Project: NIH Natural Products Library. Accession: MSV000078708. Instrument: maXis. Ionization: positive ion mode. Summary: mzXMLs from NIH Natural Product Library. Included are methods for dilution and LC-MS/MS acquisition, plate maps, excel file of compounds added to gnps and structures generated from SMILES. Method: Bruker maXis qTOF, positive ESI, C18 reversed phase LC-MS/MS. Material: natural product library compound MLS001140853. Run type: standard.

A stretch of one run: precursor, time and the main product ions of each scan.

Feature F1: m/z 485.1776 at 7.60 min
pic 118.054 intensité 1000, pic 133.066 intensité 833, pic 218.979 intensité 854, pic 225.214 intensité 750, pic 230.148 intensité 854, pic 325.118 intensité 1000, pic 341.229 intensité 771, pic 369.016 intensité 750, pic 439.317 intensité 854, pic 451.215 intensité 937

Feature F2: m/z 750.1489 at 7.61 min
pic 387.206 intensité 45, pic 693.346 intensité 224, pic 694.356 intensité 114, pic 695.346 intensité 114, pic 696.346 intensité 66, pic 709.379 intensité 1000, pic 710.382 intensité 436, pic 711.379 intensité 579, pic 712.383 intensité 196, pic 713.381 intensité 50

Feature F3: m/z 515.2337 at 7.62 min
pic 115.025 intensité 312, pic 120.019 intensité 303, pic 143.014 intensité 1000, pic 161.026 intensité 344, pic 199.986 intensité 369, pic 206.933 intensité 328, pic 381.290 intensité 361, pic 473.333 intensité 369, pic 495.962 intensité 385, pic 513.390 intensité 344

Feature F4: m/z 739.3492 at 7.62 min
pic 152.067 intensité 92, pic 215.997 intensité 92, pic 265.966 intensité 86, pic 381.295 intensité 1000, pic 382.227 intensité 100, pic 382.300 intensité 312, pic 383.289 intensité 128, pic 385.235 intensité 135, pic 736.900 intensité 90, pic 737.487 intensité 194

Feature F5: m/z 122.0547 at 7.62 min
pic 103.955 intensité 239, pic 106.065 intensité 1000, pic 107.074 intensité 609, pic 108.076 intensité 234, pic 112.047 intensité 163

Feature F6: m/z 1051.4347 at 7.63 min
pic 125.923 intensité 26, pic 184.886 intensité 28, pic 253.006 intensité 24, pic 278.222 intensité 24, pic 537.237 intensité 26, pic 537.394 intensité 1000, pic 538.394 intensité 288, pic 539.391 intensité 113, pic 540.395 intensité 61, pic 685.405 intensité 31

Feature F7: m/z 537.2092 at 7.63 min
pic 122.069 intensité 424, pic 149.055 intensité 458, pic 193.046 intensité 466, pic 211.058 intensité 474, pic 213.071 intensité 636, pic 254.140 intensité 525, pic 305.174 intensité 458, pic 477.318 intensité 1000, pic 510.202 intensité 441, pic 535.320 intensité 745

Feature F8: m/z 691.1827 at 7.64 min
pic 107.970 intensité 746, pic 129.988 intensité 814, pic 175.955 intensité 796, pic 203.997 intensité 814, pic 252.262 intensité 966, pic 265.143 intensité 746, pic 265.950 intensité 830, pic 303.255 intensité 864, pic 322.181 intensité 1000, pic 662.502 intensité 746

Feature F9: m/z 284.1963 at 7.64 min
pic 107.083 intensité 1000, pic 116.105 intensité 176, pic 139.111 intensité 804, pic 158.154 intensité 824, pic 164.926 intensité 824, pic 177.163 intensité 686, pic 179.990 intensité 510, pic 190.877 intensité 412, pic 202.867 intensité 706, pic 213.134 intensité 980

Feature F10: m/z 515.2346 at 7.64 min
pic 107.046 intensité 314, pic 115.019 intensité 586, pic 143.012 intensité 1000, pic 151.123 intensité 314, pic 158.961 intensité 336, pic 188.992 intensité 357, pic 201.090 intensité 350, pic 229.161 intensité 314, pic 381.307 intensité 386, pic 388.992 intensité 322

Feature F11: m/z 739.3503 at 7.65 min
pic 158.971 intensité 136, pic 221.978 intensité 138, pic 287.166 intensité 138, pic 301.147 intensité 138, pic 381.298 intensité 1000, pic 382.303 intensité 197, pic 385.233 intensité 359, pic 400.829 intensité 128, pic 584.393 intensité 133, pic 737.492 intensité 380

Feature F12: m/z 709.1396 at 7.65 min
pic 119.090 intensité 303, pic 244.116 intensité 287, pic 256.175 intensité 292, pic 263.092 intensité 320, pic 316.023 intensité 275, pic 705.507 intensité 1000, pic 706.520 intensité 483, pic 707.389 intensité 461, pic 707.458 intensité 416, pic 707.481 intensité 337

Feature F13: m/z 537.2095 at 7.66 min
pic 165.056 intensité 716, pic 178.871 intensité 757, pic 209.146 intensité 689, pic 237.133 intensité 730, pic 369.209 intensité 1000, pic 400.324 intensité 689, pic 423.195 intensité 730, pic 479.269 intensité 689, pic 535.318 intensité 987, pic 535.366 intensité 689

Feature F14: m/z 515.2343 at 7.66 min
pic 104.998 intensité 325, pic 106.000 intensité 308, pic 106.996 intensité 550, pic 107.979 intensité 308, pic 116.019 intensité 337, pic 137.067 intensité 284, pic 143.013 intensité 1000, pic 158.961 intensité 314, pic 381.352 intensité 385, pic 383.212 intensité 349

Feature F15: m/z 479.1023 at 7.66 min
pic 207.030 intensité 761, pic 277.068 intensité 739, pic 306.379 intensité 1000, pic 322.271 intensité 935, pic 347.185 intensité 956, pic 348.257 intensité 869, pic 401.308 intensité 739, pic 440.264 intensité 826, pic 465.205 intensité 1000, pic 477.271 intensité 826

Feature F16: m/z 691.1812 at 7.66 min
pic 99.044 intensité 737, pic 175.129 intensité 613, pic 233.193 intensité 587, pic 283.961 intensité 575, pic 323.333 intensité 625, pic 448.297 intensité 650, pic 506.329 intensité 725, pic 619.213 intensité 562, pic 687.442 intensité 850, pic 689.526 intensité 1000

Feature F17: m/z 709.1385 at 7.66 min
pic 143.088 intensité 539, pic 209.002 intensité 480, pic 270.979 intensité 500, pic 321.203 intensité 471, pic 467.763 intensité 510, pic 620.402 intensité 559, pic 631.441 intensité 559, pic 705.509 intensité 853, pic 706.525 intensité 1000, pic 707.470 intensité 471

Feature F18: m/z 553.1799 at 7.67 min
pic 184.889 intensité 720, pic 218.167 intensité 560, pic 251.088 intensité 640, pic 264.165 intensité 573, pic 292.156 intensité 894, pic 298.349 intensité 787, pic 385.253 intensité 707, pic 484.263 intensité 693, pic 550.625 intensité 894, pic 551.632 intensité 1000

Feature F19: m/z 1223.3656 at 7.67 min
pic 409.137 intensité 110, pic 410.143 intensité 151, pic 577.332 intensité 1000, pic 578.338 intensité 413, pic 579.332 intensité 472, pic 580.330 intensité 163, pic 709.384 intensité 275, pic 710.385 intensité 178, pic 711.365 intensité 151, pic 712.375 intensité 137

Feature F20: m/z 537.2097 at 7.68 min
pic 145.013 intensité 706, pic 149.058 intensité 550, pic 184.886 intensité 541, pic 203.117 intensité 532, pic 208.140 intensité 697, pic 232.188 intensité 550, pic 241.076 intensité 1000, pic 369.211 intensité 697, pic 479.269 intensité 651, pic 535.324 intensité 816

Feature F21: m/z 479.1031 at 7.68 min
pic 129.984 intensité 691, pic 133.864 intensité 818, pic 177.084 intensité 782, pic 274.068 intensité 818, pic 281.135 intensité 673, pic 307.310 intensité 728, pic 347.193 intensité 709, pic 393.205 intensité 1000, pic 430.022 intensité 746, pic 477.260 intensité 818

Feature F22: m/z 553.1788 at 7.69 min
pic 168.077 intensité 465, pic 185.083 intensité 807, pic 251.091 intensité 482, pic 297.231 intensité 412, pic 370.214 intensité 438, pic 439.242 intensité 509, pic 519.257 intensité 570, pic 550.620 intensité 982, pic 551.404 intensité 404, pic 551.636 intensité 1000

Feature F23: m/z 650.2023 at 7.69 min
pic 235.049 intensité 304, pic 284.152 intensité 254, pic 291.117 intensité 261, pic 321.029 intensité 217, pic 347.190 intensité 210, pic 396.274 intensité 384, pic 435.309 intensité 232, pic 441.290 intensité 207, pic 590.395 intensité 254, pic 647.458 intensité 1000

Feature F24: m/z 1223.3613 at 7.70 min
pic 240.959 intensité 97, pic 409.144 intensité 165, pic 411.139 intensité 114, pic 577.332 intensité 1000, pic 578.336 intensité 411, pic 579.332 intensité 466, pic 580.336 intensité 176, pic 709.385 intensité 218, pic 710.381 intensité 96, pic 711.374 intensité 178

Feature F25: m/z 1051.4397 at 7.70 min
pic 537.393 intensité 1000, pic 538.395 intensité 303, pic 539.395 intensité 110, pic 540.398 intensité 33

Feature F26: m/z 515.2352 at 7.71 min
pic 104.997 intensité 180, pic 119.020 intensité 232, pic 143.016 intensité 1000, pic 144.019 intensité 204, pic 145.009 intensité 208, pic 161.021 intensité 184, pic 184.886 intensité 320, pic 201.881 intensité 224, pic 208.973 intensité 196, pic 513.412 intensité 272

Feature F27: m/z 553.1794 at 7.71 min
pic 185.079 intensité 769, pic 193.099 intensité 345, pic 223.092 intensité 305, pic 225.068 intensité 412, pic 298.352 intensité 610, pic 439.220 intensité 514, pic 440.231 intensité 367, pic 550.627 intensité 554, pic 551.348 intensité 1000, pic 551.411 intensité 362

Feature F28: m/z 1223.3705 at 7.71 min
pic 240.957 intensité 113, pic 409.143 intensité 228, pic 411.143 intensité 106, pic 577.332 intensité 1000, pic 578.335 intensité 328, pic 579.333 intensité 716, pic 580.331 intensité 146, pic 709.376 intensité 287, pic 710.380 intensité 204, pic 711.376 intensité 100

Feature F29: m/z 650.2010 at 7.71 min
pic 147.118 intensité 435, pic 154.081 intensité 468, pic 348.194 intensité 366, pic 350.268 intensité 435, pic 434.283 intensité 412, pic 456.290 intensité 398, pic 590.405 intensité 537, pic 591.406 intensité 412, pic 647.463 intensité 1000, pic 648.456 intensité 866

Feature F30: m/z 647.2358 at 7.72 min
pic 284.144 intensité 726, pic 291.112 intensité 1000, pic 347.171 intensité 614, pic 367.138 intensité 514, pic 396.279 intensité 419, pic 403.244 intensité 575, pic 441.286 intensité 732, pic 568.410 intensité 553, pic 590.388 intensité 587, pic 590.399 intensité 509

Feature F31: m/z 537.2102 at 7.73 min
pic 193.047 intensité 401, pic 232.803 intensité 409, pic 288.257 intensité 424, pic 363.176 intensité 507, pic 369.204 intensité 1000, pic 370.193 intensité 523, pic 375.177 intensité 447, pic 393.709 intensité 386, pic 475.279 intensité 621, pic 535.347 intensité 447

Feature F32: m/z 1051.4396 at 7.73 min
pic 537.392 intensité 1000, pic 538.394 intensité 377, pic 539.394 intensité 102, pic 540.396 intensité 23

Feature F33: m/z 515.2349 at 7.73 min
pic 105.000 intensité 213, pic 105.867 intensité 177, pic 115.022 intensité 240, pic 133.049 intensité 135, pic 138.061 intensité 168, pic 143.014 intensité 1000, pic 145.009 intensité 299, pic 219.120 intensité 132, pic 339.158 intensité 174, pic 395.207 intensité 132

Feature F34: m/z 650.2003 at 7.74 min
pic 147.114 intensité 370, pic 235.054 intensité 203, pic 291.115 intensité 511, pic 292.112 intensité 322, pic 347.172 intensité 373, pic 441.287 intensité 280, pic 442.293 intensité 381, pic 590.408 intensité 336, pic 647.453 intensité 1000, pic 648.455 intensité 949

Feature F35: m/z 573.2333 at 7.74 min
pic 205.076 intensité 757, pic 240.954 intensité 929, pic 301.192 intensité 843, pic 310.710 intensité 700, pic 349.193 intensité 915, pic 380.846 intensité 843, pic 403.196 intensité 986, pic 439.240 intensité 686, pic 487.325 intensité 1000, pic 535.817 intensité 800

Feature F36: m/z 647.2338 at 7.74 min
pic 147.114 intensité 627, pic 161.127 intensité 582, pic 189.160 intensité 295, pic 291.112 intensité 1000, pic 292.118 intensité 318, pic 347.169 intensité 950, pic 348.174 intensité 382, pic 403.238 intensité 350, pic 441.290 intensité 700, pic 442.292 intensité 286

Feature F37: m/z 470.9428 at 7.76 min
pic 108.949 intensité 64, pic 116.052 intensité 636, pic 126.126 intensité 65, pic 128.143 intensité 111, pic 136.083 intensité 62, pic 172.114 intensité 1000, pic 174.109 intensité 131, pic 268.020 intensité 80, pic 286.037 intensité 63, pic 363.163 intensité 67

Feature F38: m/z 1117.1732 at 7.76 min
pic 116.052 intensité 142, pic 128.142 intensité 60, pic 172.114 intensité 388, pic 173.117 intensité 67, pic 286.035 intensité 56, pic 471.103 intensité 1000, pic 472.105 intensité 206, pic 473.101 intensité 567, pic 474.102 intensité 89, pic 475.092 intensité 59

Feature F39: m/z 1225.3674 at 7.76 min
pic 240.960 intensité 162, pic 242.955 intensité 176, pic 409.143 intensité 173, pic 577.331 intensité 1000, pic 578.332 intensité 516, pic 579.333 intensité 620, pic 580.335 intensité 215, pic 709.372 intensité 248, pic 710.382 intensité 194, pic 711.375 intensité 200

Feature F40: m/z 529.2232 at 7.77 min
pic 97.111 intensité 574, pic 106.092 intensité 574, pic 133.067 intensité 574, pic 143.015 intensité 1000, pic 151.075 intensité 544, pic 161.060 intensité 941, pic 183.063 intensité 743, pic 207.066 intensité 683, pic 225.075 intensité 950, pic 283.338 intensité 515

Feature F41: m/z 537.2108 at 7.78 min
pic 251.087 intensité 424, pic 369.203 intensité 1000, pic 370.206 intensité 409, pic 371.192 intensité 526, pic 377.970 intensité 394, pic 389.659 intensité 394, pic 415.725 intensité 445, pic 505.304 intensité 431, pic 529.244 intensité 401, pic 530.215 intensité 431

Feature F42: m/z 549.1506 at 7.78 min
pic 161.057 intensité 406, pic 167.071 intensité 278, pic 183.064 intensité 303, pic 185.081 intensité 248, pic 189.052 intensité 321, pic 207.063 intensité 562, pic 225.075 intensité 1000, pic 437.207 intensité 321, pic 489.312 intensité 572, pic 491.331 intensité 310

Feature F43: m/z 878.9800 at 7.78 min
pic 116.051 intensité 165, pic 128.142 intensité 51, pic 172.114 intensité 426, pic 173.116 intensité 75, pic 286.031 intensité 55, pic 471.103 intensité 1000, pic 472.106 intensité 204, pic 473.101 intensité 496, pic 474.102 intensité 94, pic 475.097 intensité 62

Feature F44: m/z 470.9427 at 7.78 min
pic 116.053 intensité 490, pic 128.161 intensité 85, pic 138.120 intensité 61, pic 139.934 intensité 66, pic 142.073 intensité 82, pic 148.948 intensité 87, pic 172.115 intensité 1000, pic 173.115 intensité 117, pic 174.111 intensité 185, pic 286.036 intensité 146

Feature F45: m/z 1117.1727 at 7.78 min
pic 116.052 intensité 83, pic 172.114 intensité 286, pic 268.022 intensité 60, pic 286.031 intensité 56, pic 471.102 intensité 1000, pic 472.105 intensité 221, pic 473.100 intensité 528, pic 474.101 intensité 113, pic 475.101 intensité 73, pic 537.388 intensité 46

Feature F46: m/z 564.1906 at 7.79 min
pic 240.118 intensité 608, pic 258.133 intensité 733, pic 259.135 intensité 367, pic 370.251 intensité 382, pic 392.239 intensité 477, pic 393.258 intensité 377, pic 451.228 intensité 382, pic 482.378 intensité 377, pic 504.362 intensité 1000, pic 505.361 intensité 839

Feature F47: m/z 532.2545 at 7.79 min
pic 98.027 intensité 331, pic 105.002 intensité 383, pic 118.093 intensité 338, pic 139.075 intensité 545, pic 140.080 intensité 318, pic 143.016 intensité 480, pic 211.064 intensité 357, pic 529.405 intensité 1000, pic 530.352 intensité 292, pic 530.400 intensité 468

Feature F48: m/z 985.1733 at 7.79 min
pic 116.053 intensité 210, pic 172.114 intensité 790, pic 173.118 intensité 120, pic 268.021 intensité 101, pic 286.034 intensité 85, pic 471.101 intensité 1000, pic 472.100 intensité 195, pic 473.099 intensité 630, pic 474.105 intensité 144, pic 475.102 intensité 90

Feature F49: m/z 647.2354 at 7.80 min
pic 147.116 intensité 1000, pic 189.164 intensité 336, pic 235.051 intensité 585, pic 291.113 intensité 914, pic 292.115 intensité 257, pic 347.175 intensité 850, pic 385.229 intensité 235, pic 441.289 intensité 658, pic 442.292 intensité 339, pic 591.393 intensité 367

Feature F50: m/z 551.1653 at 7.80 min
pic 139.076 intensité 274, pic 167.069 intensité 354, pic 185.081 intensité 461, pic 207.063 intensité 561, pic 225.074 intensité 680, pic 379.208 intensité 223, pic 437.208 intensité 318, pic 490.321 intensité 252, pic 491.336 intensité 313, pic 549.336 intensité 1000

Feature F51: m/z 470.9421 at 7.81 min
pic 97.915 intensité 154, pic 116.052 intensité 692, pic 134.851 intensité 135, pic 139.074 intensité 146, pic 172.114 intensité 1000, pic 173.121 intensité 161, pic 174.107 intensité 205, pic 240.146 intensité 143, pic 251.040 intensité 154, pic 468.270 intensité 154

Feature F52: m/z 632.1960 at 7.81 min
pic 174.129 intensité 552, pic 216.137 intensité 434, pic 233.079 intensité 612, pic 251.091 intensité 566, pic 308.146 intensité 484, pic 460.267 intensité 731, pic 572.390 intensité 1000, pic 573.382 intensité 530, pic 575.355 intensité 457, pic 630.398 intensité 470

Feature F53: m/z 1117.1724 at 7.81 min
pic 116.051 intensité 100, pic 172.114 intensité 472, pic 286.036 intensité 65, pic 288.029 intensité 65, pic 471.103 intensité 1000, pic 472.103 intensité 287, pic 473.100 intensité 674, pic 474.104 intensité 139, pic 475.099 intensité 66, pic 537.390 intensité 137

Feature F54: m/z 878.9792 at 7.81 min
pic 116.052 intensité 203, pic 172.113 intensité 643, pic 184.889 intensité 95, pic 261.075 intensité 87, pic 286.031 intensité 94, pic 471.104 intensité 1000, pic 472.099 intensité 431, pic 473.099 intensité 615, pic 474.105 intensité 170, pic 537.391 intensité 116

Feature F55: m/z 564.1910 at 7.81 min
pic 122.102 intensité 718, pic 156.062 intensité 915, pic 258.131 intensité 1000, pic 316.225 intensité 789, pic 362.234 intensité 915, pic 371.259 intensité 690, pic 392.228 intensité 690, pic 482.387 intensité 944, pic 504.669 intensité 718, pic 562.678 intensité 732

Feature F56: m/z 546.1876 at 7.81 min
pic 207.064 intensité 522, pic 225.069 intensité 394, pic 377.184 intensité 414, pic 432.234 intensité 768, pic 435.243 intensité 532, pic 489.322 intensité 384, pic 543.386 intensité 1000, pic 543.418 intensité 739, pic 544.357 intensité 404, pic 544.371 intensité 404

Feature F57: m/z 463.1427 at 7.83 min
pic 123.109 intensité 260, pic 127.855 intensité 240, pic 151.023 intensité 250, pic 199.151 intensité 280, pic 216.990 intensité 245, pic 277.099 intensité 225, pic 305.098 intensité 245, pic 351.179 intensité 1000, pic 352.178 intensité 395, pic 407.234 intensité 520

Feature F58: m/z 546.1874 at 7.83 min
pic 137.059 intensité 484, pic 162.934 intensité 566, pic 165.052 intensité 786, pic 183.065 intensité 642, pic 212.176 intensité 402, pic 225.083 intensité 635, pic 489.316 intensité 642, pic 543.418 intensité 1000, pic 544.372 intensité 824, pic 544.423 intensité 610

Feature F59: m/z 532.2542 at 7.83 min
pic 115.018 intensité 383, pic 133.029 intensité 229, pic 135.075 intensité 220, pic 143.016 intensité 1000, pic 163.020 intensité 285, pic 175.148 intensité 215, pic 342.266 intensité 262, pic 369.234 intensité 215, pic 496.806 intensité 271, pic 529.403 intensité 308

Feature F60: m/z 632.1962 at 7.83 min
pic 188.148 intensité 561, pic 216.098 intensité 509, pic 223.092 intensité 587, pic 232.133 intensité 716, pic 355.084 intensité 552, pic 358.066 intensité 673, pic 460.271 intensité 535, pic 572.442 intensité 500, pic 573.381 intensité 742, pic 630.404 intensité 1000

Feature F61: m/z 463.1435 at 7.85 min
pic 141.047 intensité 439, pic 157.037 intensité 439, pic 241.066 intensité 516, pic 283.046 intensité 439, pic 295.106 intensité 484, pic 328.947 intensité 582, pic 347.251 intensité 594, pic 348.179 intensité 527, pic 351.178 intensité 615, pic 352.181 intensité 1000

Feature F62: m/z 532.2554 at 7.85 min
pic 104.994 intensité 456, pic 106.994 intensité 233, pic 115.021 intensité 660, pic 141.045 intensité 243, pic 142.942 intensité 272, pic 143.013 intensité 1000, pic 369.199 intensité 219, pic 381.818 intensité 223, pic 518.534 intensité 219, pic 529.297 intensité 228

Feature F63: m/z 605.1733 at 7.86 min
pic 299.330 intensité 124, pic 377.289 intensité 129, pic 504.349 intensité 137, pic 537.393 intensité 1000, pic 538.337 intensité 140, pic 538.395 intensité 758, pic 540.393 intensité 140, pic 585.014 intensité 167, pic 601.354 intensité 129, pic 603.399 intensité 331

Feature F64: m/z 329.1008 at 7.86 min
pic 108.061 intensité 645, pic 122.934 intensité 511, pic 134.942 intensité 500, pic 162.935 intensité 956, pic 174.974 intensité 456, pic 178.998 intensité 489, pic 180.941 intensité 1000, pic 182.942 intensité 433, pic 184.943 intensité 489, pic 210.978 intensité 522

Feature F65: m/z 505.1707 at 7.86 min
pic 178.001 intensité 375, pic 179.070 intensité 420, pic 188.142 intensité 348, pic 207.181 intensité 491, pic 256.286 intensité 402, pic 332.385 intensité 438, pic 393.219 intensité 1000, pic 427.343 intensité 643, pic 485.920 intensité 384, pic 503.336 intensité 563

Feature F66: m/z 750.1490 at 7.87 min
pic 653.315 intensité 72, pic 693.344 intensité 260, pic 694.348 intensité 95, pic 695.342 intensité 164, pic 696.345 intensité 63, pic 709.378 intensité 1000, pic 710.379 intensité 581, pic 711.375 intensité 568, pic 712.375 intensité 201, pic 713.379 intensité 56

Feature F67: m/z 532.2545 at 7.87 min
pic 105.003 intensité 352, pic 121.066 intensité 166, pic 143.016 intensité 1000, pic 144.015 intensité 145, pic 144.178 intensité 137, pic 161.026 intensité 209, pic 184.064 intensité 148, pic 210.986 intensité 140, pic 529.366 intensité 180, pic 529.406 intensité 142

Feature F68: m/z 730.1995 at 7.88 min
pic 255.148 intensité 510, pic 260.165 intensité 331, pic 300.156 intensité 518, pic 306.168 intensité 369, pic 328.150 intensité 361, pic 364.167 intensité 322, pic 498.275 intensité 369, pic 670.429 intensité 383, pic 672.426 intensité 366, pic 728.493 intensité 1000

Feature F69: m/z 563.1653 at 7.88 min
pic 147.118 intensité 543, pic 151.075 intensité 448, pic 153.095 intensité 448, pic 160.118 intensité 414, pic 193.078 intensité 422, pic 199.090 intensité 440, pic 205.760 intensité 509, pic 219.061 intensité 405, pic 349.822 intensité 422, pic 561.394 intensité 1000

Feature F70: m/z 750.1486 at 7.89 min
pic 521.222 intensité 50, pic 693.345 intensité 197, pic 694.350 intensité 111, pic 695.350 intensité 121, pic 696.343 intensité 55, pic 709.377 intensité 1000, pic 710.379 intensité 345, pic 711.377 intensité 406, pic 712.378 intensité 139, pic 713.380 intensité 58

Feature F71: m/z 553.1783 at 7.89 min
pic 109.067 intensité 568, pic 147.043 intensité 526, pic 165.053 intensité 1000, pic 281.134 intensité 526, pic 433.254 intensité 568, pic 550.340 intensité 558, pic 550.615 intensité 926, pic 551.338 intensité 1000, pic 551.414 intensité 663, pic 551.633 intensité 663

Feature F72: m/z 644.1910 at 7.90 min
pic 147.115 intensité 787, pic 234.146 intensité 268, pic 235.051 intensité 583, pic 291.113 intensité 1000, pic 320.146 intensité 301, pic 347.174 intensité 936, pic 385.228 intensité 262, pic 441.286 intensité 481, pic 472.261 intensité 305, pic 586.396 intensité 295

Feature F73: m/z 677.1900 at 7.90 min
pic 135.985 intensité 292, pic 189.081 intensité 282, pic 233.143 intensité 317, pic 393.150 intensité 292, pic 505.267 intensité 1000, pic 537.395 intensité 550, pic 538.401 intensité 396, pic 539.383 intensité 337, pic 617.391 intensité 416, pic 675.464 intensité 292

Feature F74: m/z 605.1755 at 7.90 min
pic 251.112 intensité 192, pic 279.085 intensité 158, pic 390.815 intensité 164, pic 474.345 intensité 254, pic 503.350 intensité 170, pic 523.085 intensité 180, pic 537.392 intensité 892, pic 538.393 intensité 1000, pic 602.467 intensité 198, pic 603.400 intensité 486

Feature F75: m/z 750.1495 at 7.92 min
pic 387.207 intensité 45, pic 653.313 intensité 78, pic 693.345 intensité 210, pic 694.344 intensité 57, pic 695.349 intensité 97, pic 709.375 intensité 1000, pic 710.380 intensité 571, pic 711.375 intensité 554, pic 712.380 intensité 177, pic 713.383 intensité 67

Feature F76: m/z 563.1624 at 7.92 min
pic 133.062 intensité 185, pic 151.075 intensité 718, pic 179.069 intensité 914, pic 197.080 intensité 1000, pic 279.081 intensité 228, pic 391.207 intensité 289, pic 448.258 intensité 408, pic 503.331 intensité 197, pic 560.389 intensité 813, pic 561.395 intensité 430

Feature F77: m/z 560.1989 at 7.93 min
pic 133.065 intensité 412, pic 151.075 intensité 456, pic 179.070 intensité 1000, pic 197.077 intensité 774, pic 208.132 intensité 335, pic 391.202 intensité 370, pic 448.262 intensité 460, pic 451.223 intensité 499, pic 503.331 intensité 627, pic 558.375 intensité 681

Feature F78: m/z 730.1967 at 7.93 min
pic 242.156 intensité 324, pic 254.152 intensité 353, pic 287.135 intensité 343, pic 288.153 intensité 406, pic 306.168 intensité 526, pic 346.166 intensité 386, pic 671.429 intensité 672, pic 672.448 intensité 396, pic 728.001 intensité 512, pic 728.497 intensité 1000

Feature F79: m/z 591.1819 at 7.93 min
pic 150.043 intensité 293, pic 236.064 intensité 310, pic 367.136 intensité 272, pic 369.141 intensité 283, pic 457.670 intensité 255, pic 461.252 intensité 424, pic 479.257 intensité 1000, pic 480.243 intensité 250, pic 589.403 intensité 343, pic 589.414 intensité 353

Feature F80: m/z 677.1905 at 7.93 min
pic 261.071 intensité 383, pic 279.087 intensité 428, pic 297.095 intensité 443, pic 393.144 intensité 463, pic 449.203 intensité 413, pic 505.277 intensité 542, pic 537.391 intensité 642, pic 538.398 intensité 383, pic 617.397 intensité 1000, pic 642.423 intensité 428

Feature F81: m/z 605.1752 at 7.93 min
pic 139.078 intensité 89, pic 215.111 intensité 91, pic 225.085 intensité 83, pic 273.119 intensité 83, pic 369.209 intensité 181, pic 491.259 intensité 164, pic 537.393 intensité 1000, pic 538.389 intensité 229, pic 539.402 intensité 138, pic 603.393 intensité 277

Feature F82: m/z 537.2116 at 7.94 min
pic 151.089 intensité 222, pic 177.124 intensité 371, pic 179.065 intensité 230, pic 181.120 intensité 294, pic 197.081 intensité 314, pic 208.133 intensité 286, pic 236.125 intensité 262, pic 369.203 intensité 1000, pic 370.208 intensité 391, pic 501.295 intensité 294

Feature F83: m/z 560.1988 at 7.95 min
pic 133.065 intensité 301, pic 179.069 intensité 977, pic 181.120 intensité 375, pic 197.079 intensité 895, pic 391.206 intensité 349, pic 446.248 intensité 504, pic 447.255 intensité 322, pic 448.266 intensité 598, pic 503.326 intensité 318, pic 558.372 intensité 1000

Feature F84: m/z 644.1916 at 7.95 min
pic 147.116 intensité 1000, pic 189.161 intensité 226, pic 234.143 intensité 290, pic 235.052 intensité 641, pic 274.144 intensité 287, pic 291.113 intensité 782, pic 347.176 intensité 955, pic 441.290 intensité 832, pic 584.392 intensité 229, pic 642.423 intensité 858

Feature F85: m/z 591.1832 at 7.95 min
pic 217.124 intensité 259, pic 234.102 intensité 244, pic 290.220 intensité 254, pic 356.063 intensité 239, pic 461.249 intensité 234, pic 479.261 intensité 1000, pic 480.265 intensité 299, pic 487.330 intensité 244, pic 588.404 intensité 386, pic 589.398 intensité 310

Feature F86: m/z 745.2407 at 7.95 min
pic 278.129 intensité 102, pic 295.169 intensité 172, pic 379.219 intensité 254, pic 537.408 intensité 112, pic 663.491 intensité 248, pic 664.488 intensité 183, pic 685.473 intensité 248, pic 686.469 intensité 143, pic 693.358 intensité 128, pic 709.375 intensité 1000

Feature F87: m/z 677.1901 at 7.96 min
pic 205.080 intensité 527, pic 279.084 intensité 548, pic 505.275 intensité 1000, pic 538.396 intensité 514, pic 565.290 intensité 514, pic 618.408 intensité 623, pic 642.430 intensité 582, pic 674.446 intensité 479, pic 674.481 intensité 479, pic 675.464 intensité 602

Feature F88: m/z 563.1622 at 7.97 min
pic 151.076 intensité 350, pic 239.091 intensité 354, pic 276.107 intensité 354, pic 305.170 intensité 371, pic 388.246 intensité 333, pic 448.258 intensité 317, pic 451.217 intensité 358, pic 503.337 intensité 608, pic 560.390 intensité 696, pic 561.393 intensité 1000

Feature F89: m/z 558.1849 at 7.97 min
pic 121.066 intensité 212, pic 236.127 intensité 372, pic 272.121 intensité 230, pic 276.117 intensité 256, pic 334.122 intensité 679, pic 388.243 intensité 259, pic 446.248 intensité 1000, pic 447.247 intensité 343, pic 502.318 intensité 245, pic 555.390 intensité 266

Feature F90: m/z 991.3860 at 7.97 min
pic 153.054 intensité 38, pic 365.193 intensité 90, pic 366.200 intensité 32, pic 473.099 intensité 32, pic 474.095 intensité 23, pic 477.316 intensité 1000, pic 478.320 intensité 296, pic 479.325 intensité 77, pic 537.391 intensité 230, pic 538.394 intensité 86

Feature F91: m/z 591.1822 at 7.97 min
pic 119.084 intensité 362, pic 268.212 intensité 447, pic 268.234 intensité 369, pic 479.259 intensité 1000, pic 480.266 intensité 426, pic 553.876 intensité 390, pic 588.407 intensité 454, pic 589.320 intensité 603, pic 589.387 intensité 688, pic 589.426 intensité 575

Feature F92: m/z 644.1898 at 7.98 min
pic 147.116 intensité 636, pic 234.148 intensité 349, pic 262.142 intensité 409, pic 291.111 intensité 1000, pic 347.174 intensité 778, pic 441.289 intensité 557, pic 474.282 intensité 545, pic 586.403 intensité 825, pic 587.412 intensité 375, pic 642.422 intensité 412

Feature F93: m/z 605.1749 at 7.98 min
pic 196.997 intensité 146, pic 344.199 intensité 146, pic 429.283 intensité 122, pic 445.302 intensité 135, pic 490.574 intensité 124, pic 535.353 intensité 130, pic 537.386 intensité 1000, pic 538.391 intensité 693, pic 543.366 intensité 143, pic 603.387 intensité 360

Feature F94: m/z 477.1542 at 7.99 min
pic 153.021 intensité 86, pic 153.054 intensité 1000, pic 154.060 intensité 140, pic 171.066 intensité 143, pic 248.054 intensité 83, pic 251.057 intensité 82, pic 253.070 intensité 103, pic 305.182 intensité 88, pic 365.195 intensité 510, pic 366.193 intensité 204

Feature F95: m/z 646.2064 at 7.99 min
pic 147.114 intensité 584, pic 216.135 intensité 408, pic 223.095 intensité 321, pic 234.149 intensité 266, pic 235.052 intensité 592, pic 262.142 intensité 437, pic 291.114 intensité 1000, pic 347.177 intensité 768, pic 441.290 intensité 571, pic 586.406 intensité 603

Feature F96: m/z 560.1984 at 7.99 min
pic 190.121 intensité 416, pic 197.080 intensité 759, pic 208.133 intensité 393, pic 254.138 intensité 680, pic 305.174 intensité 582, pic 388.241 intensité 675, pic 446.249 intensité 944, pic 448.269 intensité 638, pic 500.371 intensité 1000, pic 558.378 intensité 808

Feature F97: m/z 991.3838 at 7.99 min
pic 153.054 intensité 58, pic 171.062 intensité 35, pic 365.192 intensité 51, pic 366.196 intensité 34, pic 473.099 intensité 46, pic 477.319 intensité 1000, pic 478.320 intensité 228, pic 479.322 intensité 79, pic 537.390 intensité 156, pic 538.394 intensité 59

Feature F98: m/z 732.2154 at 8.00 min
pic 242.153 intensité 600, pic 260.167 intensité 509, pic 261.166 intensité 624, pic 304.150 intensité 473, pic 305.153 intensité 485, pic 306.174 intensité 673, pic 324.174 intensité 606, pic 328.151 intensité 661, pic 613.407 intensité 558, pic 672.433 intensité 1000

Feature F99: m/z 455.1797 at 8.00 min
pic 95.049 intensité 210, pic 97.062 intensité 215, pic 107.046 intensité 249, pic 125.061 intensité 346, pic 126.831 intensité 185, pic 135.041 intensité 429, pic 153.054 intensité 1000, pic 154.056 intensité 400, pic 171.060 intensité 200, pic 225.196 intensité 176

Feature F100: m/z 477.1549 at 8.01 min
pic 107.048 intensité 72, pic 125.060 intensité 509, pic 135.042 intensité 162, pic 153.053 intensité 1000, pic 154.057 intensité 117, pic 171.064 intensité 225, pic 305.170 intensité 241, pic 365.191 intensité 322, pic 366.196 intensité 83, pic 417.295 intensité 151
